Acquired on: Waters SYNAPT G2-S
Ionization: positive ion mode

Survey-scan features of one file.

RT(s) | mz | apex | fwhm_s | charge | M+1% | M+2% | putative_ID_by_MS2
115 | 207.110 | 7.7e4 | 16 | - | - | - |
115 | 121.028 | 6.0e4 | 16 | - | - | - |
115 | 274.164 | 2.1e4 | 16 | - | - | - |
115 | 129.055 | 1.7e4 | 16 | - | - | - |
115 | 152.107 | 1.5e4 | 16 | - | - | - |
115 | 248.093 | 1.2e4 | 16 | - | - | - |
115 | 209.127 | 1.1e4 | 16 | - | - | - |
115 | 213.123 | 1.1e4 | 16 | - | - | - |
115 | 192.102 | 9.6e3 | 16 | - | - | - |
115 | 240.122 | 8.4e3 | 16 | - | - | - |
115 | 222.074 | 7.9e3 | 16 | - | - | - |
115 | 224.127 | 7.5e3 | 16 | - | - | - |
115 | 194.117 | 7.4e3 | 16 | - | - | - |
115 | 171.064 | 6.4e3 | 16 | - | - | - |
115 | 369.079 | 5.7e3 | 24 | - | - | - |
115 | 170.061 | 5.2e3 | 32 | - | - | - |
115 | 184.097 | 4.6e3 | 16 | - | - | - |
115 | 116.070 | 4.6e3 | 37 | - | - | - |
115 | 126.055 | 4.4e3 | 24 | - | - | - |
115 | 353.084 | 4.4e3 | 16 | - | - | - |
115 | 218.081 | 4.2e3 | 24 | - | - | - |
115 | 107.049 | 3.6e3 | 20 | - | - | - |
115 | 206.081 | 3.5e3 | 37 | - | - | - |
115 | 192.065 | 3.5e3 | 37 | - | - | - |
115 | 226.119 | 3.5e3 | 17 | - | - | - |
115 | 257.099 | 3.2e3 | 25 | - | - | - |
115 | 178.050 | 3.0e3 | 24 | - | - | - |
115 | 241.118 | 2.4e3 | 25 | - | - | - |
115 | 413.103 | 2.4e3 | 29 | - | - | - |
115 | 264.086 | 2.4e3 | 37 | - | - | - |
115 | 172.074 | 2.1e3 | 29 | - | - | - |
119 | 181.072 | 2.2e6 | 20 | - | - | - |
119 | 132.044 | 5.2e4 | 29 | - | - | - |
119 | 201.123 | 4.5e4 | 20 | - | - | - |
119 | 307.125 | 2.8e4 | 25 | - | - | - |
119 | 283.127 | 2.1e4 | 25 | - | - | - |
119 | 302.195 | 2.0e4 | 12 | - | - | - |
119 | 265.117 | 1.8e4 | 17 | - | - | - |
119 | 195.112 | 1.8e4 | 25 | - | - | - |
119 | 255.133 | 1.6e4 | 12 | - | - | - |
119 | 367.062 | 1.5e4 | 25 | - | - | - |
119 | 344.206 | 1.3e4 | 12 | - | - | - |
119 | 137.060 | 1.3e4 | 29 | - | - | - |
119 | 176.070 | 1.2e4 | 17 | - | - | - |
119 | 130.050 | 1.0e4 | 20 | - | - | - |
119 | 238.106 | 8.1e3 | 20 | - | - | - |
119 | 352.102 | 7.6e3 | 17 | - | - | - |
119 | 229.117 | 7.3e3 | 25 | - | - | - |
119 | 267.133 | 6.6e3 | 17 | - | - | - |
119 | 227.090 | 6.6e3 | 17 | - | - | - |
119 | 199.021 | 6.3e3 | 53 | - | - | - |
119 | 269.112 | 5.8e3 | 25 | - | - | - |
119 | 243.082 | 5.2e3 | 16 | - | - | - |
119 | 383.094 | 5.0e3 | 34 | - | - | - |
119 | 154.086 | 4.5e3 | 25 | - | - | - |
119 | 366.117 | 4.3e3 | 46 | - | - | - |
119 | 206.117 | 4.2e3 | 17 | - | - | - |
119 | 178.122 | 4.2e3 | 32 | - | - | - |
119 | 164.070 | 4.1e3 | 42 | - | - | - |
119 | 567.128 | 4.1e3 | 17 | - | - | - |
119 | 234.076 | 3.9e3 | 24 | - | - | - |
119 | 155.070 | 3.9e3 | 20 | - | - | - |
119 | 244.096 | 3.6e3 | 20 | - | - | - |
119 | 268.117 | 3.6e3 | 17 | - | - | - |
119 | 156.078 | 3.6e3 | 37 | - | - | - |
119 | 250.107 | 3.5e3 | 37 | - | - | - |
119 | 222.112 | 3.3e3 | 29 | - | - | - |
119 | 183.112 | 3.3e3 | 20 | - | - | - |
119 | 168.101 | 2.9e3 | 25 | - | - | - |
119 | 122.026 | 2.9e3 | 40 | - | - | - |
119 | 367.099 | 2.8e3 | 20 | - | - | - |
119 | 414.138 | 2.7e3 | 17 | - | - | - |
119 | 252.122 | 2.7e3 | 29 | - | - | - |
119 | 297.094 | 2.4e3 | 25 | - | - | - |
119 | 236.128 | 2.3e3 | 29 | - | - | - |
123 | 316.174 | 1.9e5 | 12 | - | - | - |
123 | 151.039 | 1.3e5 | 20 | - | - | - |
123 | 188.070 | 4.8e4 | 16 | - | - | - | C11H10NO2+
123 | 146.060 | 2.4e4 | 20 | - | - | - |
123 | 212.089 | 1.5e4 | 20 | - | - | - |
123 | 123.044 | 1.4e4 | 29 | - | - | - |
123 | 211.057 | 1.3e4 | 25 | - | - | - |
123 | 253.115 | 1.3e4 | 34 | - | - | - |
123 | 255.084 | 1.1e4 | 20 | - | - | - |
123 | 118.065 | 8.5e3 | 24 | - | - | - |
123 | 281.148 | 7.7e3 | 29 | - | - | - |
123 | 144.080 | 7.4e3 | 24 | - | - | - |
123 | 190.086 | 7.3e3 | 20 | - | - | - |
123 | 210.112 | 5.8e3 | 29 | - | - | - |
123 | 237.074 | 5.5e3 | 29 | - | - | - |
123 | 235.107 | 5.4e3 | 16 | - | - | - |
123 | 196.096 | 5.4e3 | 34 | - | - | - |
123 | 207.064 | 5.4e3 | 20 | - | - | - |
123 | 205.097 | 5.0e3 | 24 | - | - | - |
123 | 134.060 | 4.8e3 | 32 | - | - | - |
123 | 221.126 | 4.6e3 | 17 | - | - | - |
123 | 197.079 | 4.4e3 | 29 | - | - | - |
123 | 236.091 | 4.2e3 | 34 | - | - | - |
123 | 253.067 | 4.1e3 | 29 | - | - | - |
123 | 326.159 | 3.7e3 | 25 | - | - | - |
123 | 111.044 | 3.6e3 | 25 | - | - | - |
123 | 167.070 | 3.6e3 | 46 | - | - | - |
123 | 370.112 | 3.6e3 | 20 | - | - | - |
123 | 369.115 | 3.4e3 | 16 | - | - | - |
123 | 139.039 | 3.4e3 | 46 | - | - | - |
123 | 211.108 | 3.2e3 | 41 | - | - | - |
123 | 280.116 | 3.2e3 | 17 | - | - | - |
123 | 169.049 | 3.2e3 | 37 | - | - | - |
123 | 437.104 | 3.1e3 | 25 | - | - | - |
123 | 295.164 | 3.1e3 | 29 | - | - | - |
123 | 248.128 | 2.9e3 | 20 | - | - | - |
123 | 439.119 | 2.9e3 | 17 | - | - | - |
123 | 234.112 | 2.9e3 | 20 | - | - | - |
123 | 183.064 | 2.8e3 | 29 | - | - | - |
123 | 198.112 | 2.7e3 | 49 | - | - | - |
123 | 267.082 | 2.2e3 | 20 | - | - | - |
123 | 193.085 | 2.1e3 | 20 | - | - | - |
123 | 453.098 | 2.1e3 | 24 | - | - | - |
127 | 338.086 | 5.5e4 | 20 | - | - | - |
127 | 395.093 | 5.3e4 | 29 | - | - | - |
127 | 288.179 | 5.1e4 | 20 | - | - | - |
127 | 153.054 | 2.6e4 | 17 | - | - | - |
127 | 162.055 | 2.4e4 | 17 | 1 | 8 | - |
127 | 346.221 | 1.4e4 | 12 | - | - | - |
127 | 125.060 | 1.2e4 | 17 | - | - | - |
127 | 180.064 | 8.6e3 | 17 | - | - | - |
127 | 194.080 | 8.5e3 | 25 | - | - | - |
127 | 195.064 | 7.7e3 | 20 | - | - | - |
127 | 151.075 | 7.4e3 | 20 | - | - | - |
127 | 425.140 | 7.0e3 | 17 | - | - | - |
127 | 261.122 | 6.7e3 | 29 | - | - | - |
127 | 193.049 | 5.8e3 | 29 | - | - | - |
127 | 409.109 | 5.6e3 | 20 | 1 | 32 | - |
127 | 215.089 | 4.7e3 | 32 | - | - | - |
127 | 163.039 | 4.5e3 | 41 | - | - | - |
127 | 327.140 | 4.3e3 | 17 | - | - | - |
127 | 208.096 | 4.0e3 | 34 | - | - | - |
127 | 276.085 | 4.0e3 | 25 | - | - | - |
127 | 252.085 | 3.7e3 | 34 | - | - | - |
127 | 246.112 | 3.2e3 | 24 | - | - | - |
127 | 264.123 | 3.0e3 | 37 | - | - | - |
127 | 278.101 | 3.0e3 | 34 | - | - | - |
127 | 371.093 | 2.8e3 | 24 | - | - | - |
127 | 452.153 | 2.4e3 | 20 | - | - | - |
127 | 119.049 | 2.4e3 | 49 | - | - | - |
127 | 191.106 | 2.4e3 | 25 | - | - | - |
127 | 274.108 | 2.3e3 | 17 | - | - | - |
127 | 260.091 | 2.3e3 | 37 | - | - | - |
127 | 306.133 | 2.3e3 | 20 | - | - | - |
127 | 426.138 | 2.2e3 | 25 | - | - | - |
131 | 360.200 | 2.0e4 | 17 | - | - | - |
131 | 272.092 | 1.9e4 | 25 | - | - | - |
131 | 197.092 | 1.1e4 | 29 | - | - | - |
131 | 365.083 | 9.6e3 | 22 | - | - | - |
131 | 197.128 | 8.3e3 | 20 | - | - | - |
131 | 165.053 | 8.1e3 | 20 | - | - | - |
131 | 263.138 | 7.5e3 | 25 | - | - | - |
131 | 179.070 | 5.7e3 | 29 | - | - | - |
131 | 149.059 | 5.1e3 | 20 | - | - | - |
131 | 379.099 | 4.9e3 | 29 | - | - | - |
131 | 232.096 | 4.7e3 | 32 | - | - | - |
131 | 427.155 | 3.7e3 | 42 | - | - | - |
131 | 189.052 | 2.9e3 | 20 | - | - | - |
131 | 290.195 | 2.8e3 | 29 | - | - | - |
131 | 233.079 | 2.6e3 | 66 | - | - | - |
136 | 330.190 | 4.3e4 | 22 | - | - | - |
136 | 340.174 | 2.4e4 | 20 | - | - | - |
136 | 219.063 | 1.6e4 | 12 | - | - | - |
136 | 263.102 | 1.2e4 | 20 | - | - | - |
136 | 423.124 | 1.2e4 | 22 | - | - | - |
136 | 320.116 | 1.0e4 | 20 | - | - | - |
136 | 393.077 | 8.0e3 | 32 | - | - | - |
136 | 399.124 | 7.4e3 | 29 | 1 | 32 | - |
136 | 225.074 | 6.5e3 | 37 | - | - | - |
136 | 217.097 | 4.7e3 | 12 | - | - | - |
136 | 407.093 | 3.9e3 | 22 | - | - | - |
136 | 231.063 | 3.6e3 | 29 | - | - | - |
136 | 311.146 | 3.5e3 | 32 | - | - | - |
136 | 181.086 | 3.3e3 | 44 | - | - | - |
136 | 276.123 | 3.3e3 | 29 | - | - | - |
136 | 313.124 | 2.6e3 | 17 | - | - | - |
136 | 425.103 | 2.1e3 | 37 | - | - | - |
136 | 441.136 | 2.0e3 | 41 | - | - | - |
139 | 287.099 | 1.6e6 | 20 | - | - | - | C13H16N2O4 [M+Na]+
139 | 130.050 | 1.4e6 | 12 | - | - | - |
139 | 248.091 | 2.5e5 | 12 | - | - | - | C13H14NO4+
139 | 136.076 | 1.9e5 | 17 | - | - | - |
139 | 129.066 | 1.8e5 | 12 | - | - | - |
139 | 247.107 | 1.5e5 | 20 | - | - | - |
139 | 147.076 | 1.0e5 | 12 | - | - | - |
139 | 220.096 | 3.3e4 | 12 | - | - | - |
139 | 266.139 | 1.1e4 | 29 | - | - | - |
139 | 220.060 | 1.0e4 | 17 | - | - | - |
139 | 300.180 | 6.2e3 | 17 | - | - | - |
139 | 401.140 | 4.0e3 | 25 | - | - | - |
139 | 421.109 | 2.2e3 | 41 | - | - | - |
144 | 265.116 | 9.7e5 | 12 | 1 | 11 | 1 | C13H16N2O4 [M+H]+
144 | 319.126 | 1.1e5 | 34 | - | - | - |
144 | 118.065 | 7.0e4 | 16 | - | - | - |
144 | 243.133 | 4.9e4 | 12 | - | - | - |
144 | 225.123 | 1.0e4 | 16 | - | - | - |
144 | 123.044 | 8.5e3 | 20 | - | - | - |
144 | 309.131 | 3.4e3 | 34 | - | - | - |
144 | 215.125 | 2.5e3 | 20 | - | - | - |
144 | 249.110 | 2.3e3 | 62 | - | - | - |
144 | 186.054 | 2.2e3 | 46 | - | - | - |
144 | 249.074 | 2.1e3 | 42 | - | - | - |
148 | 130.066 | 3.9e4 | 25 | - | - | - |
148 | 177.055 | 2.7e4 | 17 | 1 | 12 | - |
148 | 391.098 | 2.3e4 | 29 | - | - | - |
148 | 152.071 | 1.6e4 | 20 | - | - | - |
148 | 229.104 | 1.2e4 | 25 | - | - | - |
148 | 342.190 | 9.4e3 | 15 | - | - | - |
148 | 326.195 | 9.0e3 | 17 | - | - | - |
148 | 158.060 | 8.5e3 | 12 | - | - | - |
148 | 147.044 | 7.7e3 | 29 | - | - | - |
148 | 145.028 | 7.5e3 | 36 | - | - | - |
148 | 183.101 | 5.8e3 | 34 | - | - | - |
148 | 139.076 | 5.7e3 | 25 | - | - | - |
148 | 359.130 | 5.1e3 | 34 | - | - | - |
148 | 174.054 | 5.0e3 | 25 | - | - | - |
148 | 339.104 | 5.0e3 | 17 | - | - | - |
148 | 395.130 | 5.0e3 | 24 | - | - | - |
148 | 165.091 | 3.9e3 | 20 | - | - | - |
148 | 243.112 | 2.3e3 | 20 | - | - | - |
151 | 283.115 | 9.8e4 | 20 | - | - | - |
151 | 204.064 | 9.9e3 | 32 | - | - | - |
151 | 316.211 | 7.2e3 | 15 | - | - | - |
151 | 237.074 | 6.5e3 | 15 | - | - | - |
151 | 323.072 | 5.0e3 | 41 | - | - | - |
151 | 350.086 | 5.0e3 | 34 | - | - | - |
151 | 207.100 | 4.0e3 | 57 | - | - | - |
151 | 305.098 | 3.6e3 | 29 | - | - | - |
151 | 435.089 | 3.2e3 | 42 | - | - | - |
151 | 189.091 | 2.9e3 | 15 | - | - | - |
151 | 251.089 | 2.5e3 | 46 | - | - | - |
151 | 161.096 | 2.4e3 | 29 | - | - | - |
156 | 302.196 | 5.5e4 | 17 | 1 | 15 | - |
156 | 381.116 | 3.7e4 | 17 | - | - | - |
156 | 225.110 | 1.7e4 | 20 | 1 | 14 | - |
156 | 239.089 | 1.6e4 | 17 | - | - | - |
156 | 146.060 | 1.4e4 | 12 | - | - | - |
156 | 205.086 | 7.0e3 | 20 | - | - | - |
156 | 236.092 | 3.4e3 | 20 | - | - | - |
156 | 403.100 | 2.6e3 | 25 | - | - | - |
156 | 279.084 | 2.4e3 | 41 | - | - | - |
160 | 130.050 | 1.8e4 | 17 | - | - | - |
160 | 135.044 | 1.2e4 | 17 | - | - | - |
160 | 211.144 | 6.6e3 | 29 | - | - | - |
160 | 260.185 | 5.2e3 | 12 | - | - | - |
160 | 215.104 | 3.7e3 | 29 | - | - | - |
160 | 269.135 | 3.2e3 | 29 | - | - | - |
164 | 288.083 | 3.9e4 | 21 | - | - | - |
164 | 328.211 | 1.4e4 | 17 | 1 | 22 | - |
164 | 383.130 | 7.6e3 | 45 | - | - | - |
164 | 266.101 | 6.1e3 | 36 | - | - | - |
164 | 355.099 | 3.6e3 | 20 | - | - | - |
168 | 374.084 | 5.2e4 | 17 | - | - | - |
168 | 232.985 | 5.0e4 | 12 | - | - | - |
168 | 130.065 | 4.3e4 | 17 | - | - | - |
168 | 237.073 | 2.3e4 | 20 | - | - | - |
168 | 226.968 | 1.9e4 | 12 | - | - | - |
168 | 176.071 | 1.7e4 | 17 | - | - | - |
168 | 133.065 | 3.3e3 | 17 | - | - | - |
168 | 207.982 | 3.2e3 | 12 | - | - | - |
168 | 105.070 | 2.7e3 | 17 | - | - | - |
173 | 230.079 | 1.2e4 | 32 | - | - | - |
173 | 183.116 | 2.1e3 | 28 | - | - | - |
176 | 229.119 | 3.5e3 | 28 | - | - | - |
180 | 279.130 | 5.5e5 | 15 | - | - | - |
180 | 344.205 | 4.4e4 | 15 | 1 | 18 | - |
180 | 130.050 | 4.0e4 | 15 | - | - | - |
180 | 129.066 | 1.5e4 | 15 | - | - | - |
180 | 262.104 | 1.1e4 | 20 | - | - | - |
180 | 407.093 | 1.0e4 | 15 | - | - | - |
180 | 137.059 | 1.0e4 | 15 | - | - | - |
180 | 296.149 | 7.9e3 | 37 | - | - | - |
180 | 209.079 | 4.9e3 | 15 | - | - | - |
180 | 221.078 | 4.0e3 | 15 | - | - | - |
180 | 109.065 | 3.7e3 | 24 | - | - | - |
180 | 219.101 | 2.5e3 | 33 | - | - | - |
180 | 194.117 | 2.2e3 | 15 | - | - | - |
185 | 239.088 | 2.6e4 | 25 | - | - | - |
185 | 483.144 | 7.3e3 | 20 | - | - | - |
185 | 123.081 | 2.6e3 | 28 | - | - | - |
188 | 399.124 | 6.4e3 | 25 | 1 | 17 | - |
188 | 323.156 | 4.2e3 | 23 | - | - | - |
188 | 151.075 | 3.9e3 | 32 | - | - | - |
188 | 265.104 | 3.7e3 | 33 | - | - | - |
188 | 463.118 | 2.5e3 | 20 | - | - | - |
193 | 191.070 | 3.4e4 | 17 | - | - | - | C11H11O3+
193 | 395.132 | 6.0e3 | 20 | - | - | - |
193 | 163.075 | 3.6e3 | 33 | - | - | - |
196 | 291.131 | 1.1e4 | 13 | - | - | - |
196 | 235.057 | 9.5e3 | 12 | - | - | - |
196 | 107.049 | 2.9e3 | 20 | - | - | - |
196 | 135.044 | 2.8e3 | 20 | - | - | - |
201 | 272.185 | 4.2e4 | 28 | 1 | 13 | - |
201 | 330.226 | 3.7e4 | 15 | 1 | 18 | - |
201 | 188.070 | 6.2e3 | 20 | - | - | - |
201 | 130.065 | 5.6e3 | 15 | - | - | - |
201 | 213.112 | 4.7e3 | 25 | - | - | - |
201 | 146.060 | 2.2e3 | 20 | - | - | - |
205 | 285.187 | 9.1e3 | 28 | - | - | - |
205 | 473.197 | 7.7e3 | 28 | - | - | - |
205 | 279.130 | 6.9e3 | 20 | - | - | - |
205 | 427.156 | 6.3e3 | 20 | - | - | - |
205 | 287.145 | 3.2e3 | 36 | 1 | 17 | - |
205 | 387.160 | 3.1e3 | 36 | - | - | - |
205 | 337.088 | 3.0e3 | 60 | - | - | - |
208 | 385.145 | 1.9e4 | 15 | 1 | 18 | - |
208 | 165.091 | 1.4e4 | 12 | - | - | - |
208 | 239.138 | 7.1e3 | 20 | - | - | - |
208 | 332.241 | 4.7e3 | 12 | - | - | - |
208 | 151.039 | 3.4e3 | 40 | - | - | - |
208 | 209.115 | 3.2e3 | 15 | - | - | - |
208 | 197.129 | 2.2e3 | 32 | - | - | - |
213 | 346.221 | 4.1e4 | 16 | - | - | - |
213 | 221.078 | 4.9e3 | 25 | - | - | - |
213 | 181.086 | 4.7e3 | 20 | - | - | - |
213 | 135.081 | 2.9e3 | 20 | - | - | - |
213 | 429.185 | 2.5e3 | 33 | - | - | - |
216 | 462.231 | 1.3e4 | 25 | 1 | 21 | - |
216 | 415.098 | 8.5e3 | 20 | - | - | - |
216 | 407.093 | 8.2e3 | 20 | - | - | - |
216 | 225.110 | 5.5e3 | 50 | - | - | - |
216 | 171.080 | 5.2e3 | 16 | 1 | 14 | - |
216 | 209.080 | 3.6e3 | 16 | - | - | - |
216 | 447.194 | 2.3e3 | 21 | - | - | - |
216 | 469.176 | 2.2e3 | 33 | - | - | - |
221 | 170.060 | 2.0e5 | 13 | - | - | - |
221 | 391.098 | 1.4e4 | 16 | - | - | - |
221 | 115.054 | 8.7e3 | 16 | - | - | - |
221 | 215.068 | 2.8e3 | 20 | - | - | - |
225 | 349.088 | 5.5e4 | 20 | - | - | - |
225 | 199.021 | 9.7e3 | 16 | - | - | - |
225 | 151.075 | 9.5e3 | 16 | - | - | - |
225 | 304.157 | 7.0e3 | 20 | - | - | - |
225 | 359.130 | 4.5e3 | 13 | - | - | - |
225 | 316.211 | 2.7e3 | 20 | - | - | - |
229 | 483.144 | 1.5e4 | 23 | 1 | 23 | - |
229 | 240.120 | 8.6e3 | 36 | - | - | - |
229 | 302.196 | 6.1e3 | 25 | 1 | 16 | - |
229 | 267.121 | 5.5e3 | 25 | - | - | - |
229 | 207.101 | 3.4e3 | 15 | - | - | - |
229 | 130.065 | 3.0e3 | 20 | - | - | - |
229 | 497.124 | 2.4e3 | 20 | - | - | - |
229 | 249.110 | 2.1e3 | 28 | - | - | - |
233 | 481.129 | 7.8e3 | 12 | - | - | - |
233 | 118.065 | 3.7e3 | 16 | - | - | - |
233 | 223.096 | 2.7e3 | 25 | - | - | - |
233 | 165.054 | 2.6e3 | 16 | - | - | - |
236 | 131.049 | 4.0e4 | 12 | - | - | - |
236 | 103.054 | 2.4e4 | 12 | - | - | - |
236 | 415.098 | 1.7e4 | 20 | - | - | - |
236 | 233.117 | 7.6e3 | 15 | - | - | - |
236 | 171.080 | 5.6e3 | 20 | - | - | - |
236 | 425.142 | 5.3e3 | 20 | 1 | 25 | - |
236 | 137.060 | 4.2e3 | 15 | - | - | - |
236 | 185.115 | 3.8e3 | 15 | - | - | - |
236 | 407.131 | 2.9e3 | 28 | 1 | 17 | - |
236 | 215.106 | 2.4e3 | 20 | - | - | - |
236 | 251.126 | 2.2e3 | 52 | - | - | - |
241 | 445.109 | 2.5e3 | 23 | - | - | - |
241 | 199.180 | 2.1e3 | 28 | - | - | - |
245 | 409.144 | 3.2e3 | 16 | - | - | - |
245 | 311.145 | 2.1e3 | 23 | - | - | - |
249 | 265.104 | 3.6e3 | 28 | 1 | 17 | - |
253 | 233.076 | 6.3e3 | 16 | - | - | - |
253 | 358.221 | 3.6e3 | 16 | - | - | - |
253 | 399.161 | 2.7e3 | 28 | - | - | - |
253 | 257.135 | 2.2e3 | 16 | - | - | - |
257 | 239.138 | 5.6e3 | 36 | - | - | - |
257 | 197.128 | 2.2e3 | 20 | - | - | - |
257 | 451.191 | 2.1e3 | 28 | - | - | - |
261 | 274.201 | 2.0e4 | 20 | - | - | - |
261 | 287.199 | 2.9e3 | 28 | - | - | - |
264 | 130.065 | 9.4e4 | 16 | - | - | - | C9H8N+
264 | 303.195 | 7.8e3 | 15 | - | - | - |
264 | 285.184 | 7.3e3 | 15 | - | - | - |
269 | 293.146 | 3.5e5 | 12 | 1 | 12 | 1 |
269 | 271.165 | 1.7e5 | 12 | 1 | 13 | 1 |
269 | 369.150 | 1.2e5 | 13 | 1 | 15 | - |
269 | 130.050 | 3.4e4 | 12 | 1 | 5 | - |
269 | 129.066 | 1.7e4 | 12 | - | - | - |
269 | 147.076 | 1.7e4 | 12 | - | - | - |
269 | 315.128 | 1.4e4 | 12 | - | - | - |
269 | 125.096 | 1.2e4 | 20 | - | - | - |
269 | 311.148 | 9.5e3 | 16 | - | - | - |
269 | 391.132 | 5.9e3 | 33 | - | - | - |
269 | 185.023 | 5.1e3 | 12 | - | - | - |
269 | 328.211 | 4.2e3 | 16 | 1 | 18 | - |
269 | 135.117 | 3.5e3 | 16 | - | - | - |
269 | 265.143 | 3.4e3 | 28 | - | - | - |
269 | 265.121 | 3.4e3 | 12 | - | - | - |
269 | 155.059 | 3.0e3 | 12 | - | - | - |
269 | 107.086 | 2.9e3 | 16 | - | - | - |
269 | 193.121 | 2.4e3 | 20 | - | - | - |
269 | 225.160 | 2.1e3 | 20 | - | - | - |
273 | 429.171 | 7.4e4 | 20 | 1 | 18 | - |
